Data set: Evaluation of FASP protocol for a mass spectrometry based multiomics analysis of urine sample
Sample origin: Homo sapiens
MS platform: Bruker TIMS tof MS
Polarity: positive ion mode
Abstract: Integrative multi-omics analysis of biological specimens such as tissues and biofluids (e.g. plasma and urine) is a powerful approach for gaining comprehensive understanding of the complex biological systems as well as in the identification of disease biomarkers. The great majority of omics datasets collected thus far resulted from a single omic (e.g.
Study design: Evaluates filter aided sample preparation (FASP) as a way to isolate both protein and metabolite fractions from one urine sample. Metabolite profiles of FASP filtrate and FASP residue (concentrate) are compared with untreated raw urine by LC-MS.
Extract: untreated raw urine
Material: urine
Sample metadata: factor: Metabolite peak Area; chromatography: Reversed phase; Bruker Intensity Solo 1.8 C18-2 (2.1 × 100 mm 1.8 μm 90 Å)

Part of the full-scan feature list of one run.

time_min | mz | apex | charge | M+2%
21.10 | 38.963 | 3.3e3 | - | -
21.10 | 876.558 | 3.0e3 | 1 | -
21.10 | 850.542 | 3.0e3 | 1 | -
21.10 | 834.585 | 2.7e3 | 1 | -
21.10 | 272.940 | 2.6e3 | - | -
21.10 | 794.555 | 2.0e3 | 1 | -
21.10 | 872.526 | 1.9e3 | 1 | -
21.10 | 900.557 | 1.9e3 | 1 | -
21.11 | 306.891 | 5.9e3 | - | -
21.11 | 304.891 | 4.7e3 | - | -
21.11 | 415.147 | 4.4e3 | 1 | -
21.11 | 753.577 | 3.3e3 | 1 | -
21.11 | 413.131 | 3.3e3 | 1 | -
21.11 | 751.562 | 2.0e3 | 1 | -
21.11 | 809.641 | 1.9e3 | 1 | -
21.11 | 238.904 | 1.8e3 | - | -
21.12 | 810.588 | 6.9e3 | 1 | 27
21.12 | 787.656 | 3.4e3 | 1 | -
21.12 | 811.656 | 2.7e3 | 1 | -
21.12 | 399.763 | 2.5e3 | 2 | -
21.12 | 57.934 | 2.2e3 | - | -
21.12 | 398.756 | 2.0e3 | - | -
21.12 | 785.642 | 1.8e3 | 1 | -
21.12 | 704.568 | 1.8e3 | 1 | -
21.13 | 786.589 | 8.9e3 | 1 | -
21.13 | 478.322 | 5.8e3 | 1 | -
21.13 | 813.673 | 5.8e3 | 1 | 27
21.13 | 731.595 | 4.6e3 | 1 | -
21.13 | 729.580 | 2.8e3 | 1 | -
21.13 | 506.353 | 2.7e3 | 1 | -
21.13 | 184.071 | 1.8e3 | - | -
21.28 | 397.289 | 2.6e3 | - | -
21.28 | 55.934 | 4.5e3 | - | -
21.35 | 210.965 | 2.2e3 | - | -
21.44 | 72.936 | 2.7e3 | - | -
21.45 | 485.341 | 2.4e3 | - | -
21.55 | 61.039 | 3.9e3 | - | -
21.56 | 239.145 | 2.2e3 | - | -
21.72 | 158.971 | 3.3e3 | - | -
21.76 | 174.031 | 2.2e3 | 1 | -
21.76 | 202.997 | 2.2e3 | - | -
21.76 | 227.124 | 2.0e3 | - | -
21.78 | 220.036 | 3.5e3 | 1 | -
21.81 | 135.943 | 1.9e3 | - | -
21.86 | 218.020 | 2.5e3 | - | -
27.06 | 55.933 | 1.7e3 | - | -
